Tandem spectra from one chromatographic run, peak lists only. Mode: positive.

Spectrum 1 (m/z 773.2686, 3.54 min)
No. mz I
1 455.290 46
2 481.248 123
3 499.266 478
4 500.276 113
5 517.274 999
6 518.281 260
7 519.289 69
8 675.305 69
9 693.308 277
10 694.315 112

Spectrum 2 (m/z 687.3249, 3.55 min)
No. mz I
1 255.098 197
2 273.109 391
3 291.117 431
4 309.129 154
5 409.277 159
6 439.240 147
7 441.298 131
8 457.253 348
9 475.266 999
10 476.270 274

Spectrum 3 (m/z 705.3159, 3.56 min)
No. mz I
1 141.017 498
2 171.079 557
3 265.157 301
4 375.265 938
5 376.272 491
6 393.277 555
7 394.283 312
8 457.239 796
9 458.247 349
10 475.251 999

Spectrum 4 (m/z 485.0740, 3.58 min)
No. mz I
1 98.982 999
2 126.023 46
3 133.099 33
4 157.025 303
5 174.993 93
6 176.983 53
7 233.034 168
8 309.042 57
9 408.150 32

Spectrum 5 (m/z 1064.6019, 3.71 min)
No. mz I
1 462.266 731
2 463.270 232
3 480.277 781
4 481.281 236
5 498.286 999
6 499.292 327
7 516.297 776
8 517.300 241
9 984.647 476
10 985.649 282

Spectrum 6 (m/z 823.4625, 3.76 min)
No. mz I
1 397.307 103
2 415.318 931
3 416.321 286
4 433.329 999
5 434.332 304
6 451.340 168
7 469.351 148
8 495.276 110
9 513.286 194
10 531.298 93

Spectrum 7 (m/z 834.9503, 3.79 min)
No. mz I
1 397.307 95
2 415.318 999
3 416.321 299
4 433.329 808
5 434.333 249
6 451.338 80
7 495.274 107
8 513.286 132
9 531.296 54
10 571.279 82

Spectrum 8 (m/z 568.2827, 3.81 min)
No. mz I
1 253.194 89
2 397.307 139
3 415.318 999
4 416.322 314
5 433.328 64
6 514.248 165
7 514.752 81
8 533.224 336
9 534.226 103
10 551.234 174

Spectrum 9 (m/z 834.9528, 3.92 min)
No. mz I
1 415.319 999
2 416.320 263
3 433.329 925
4 434.334 270
5 451.339 128
6 473.324 245
7 491.334 373
8 492.334 125
9 513.283 126
10 571.292 200

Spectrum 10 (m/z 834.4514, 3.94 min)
No. mz I
1 415.319 999
2 416.322 268
3 433.329 908
4 434.334 266
5 451.341 139
6 473.323 291
7 491.334 480
8 492.337 153
9 513.288 157
10 571.288 239

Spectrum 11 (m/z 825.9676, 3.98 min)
No. mz I
1 397.308 115
2 415.318 966
3 416.322 290
4 433.329 999
5 434.332 300
6 451.340 165
7 469.351 138
8 495.275 121
9 513.286 183
10 549.306 84

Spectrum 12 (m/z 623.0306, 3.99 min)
No. mz I
1 393.969 241
2 413.977 162
3 415.972 154
4 455.987 199
5 475.992 227
6 477.988 406
7 540.006 999
8 541.008 128
9 558.016 351
10 623.032 983

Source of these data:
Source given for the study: animalia
Mass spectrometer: maXis
Preparation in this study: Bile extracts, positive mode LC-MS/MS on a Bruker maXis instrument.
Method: positive mode LC-MS/MS, maXis
Material: bile
Data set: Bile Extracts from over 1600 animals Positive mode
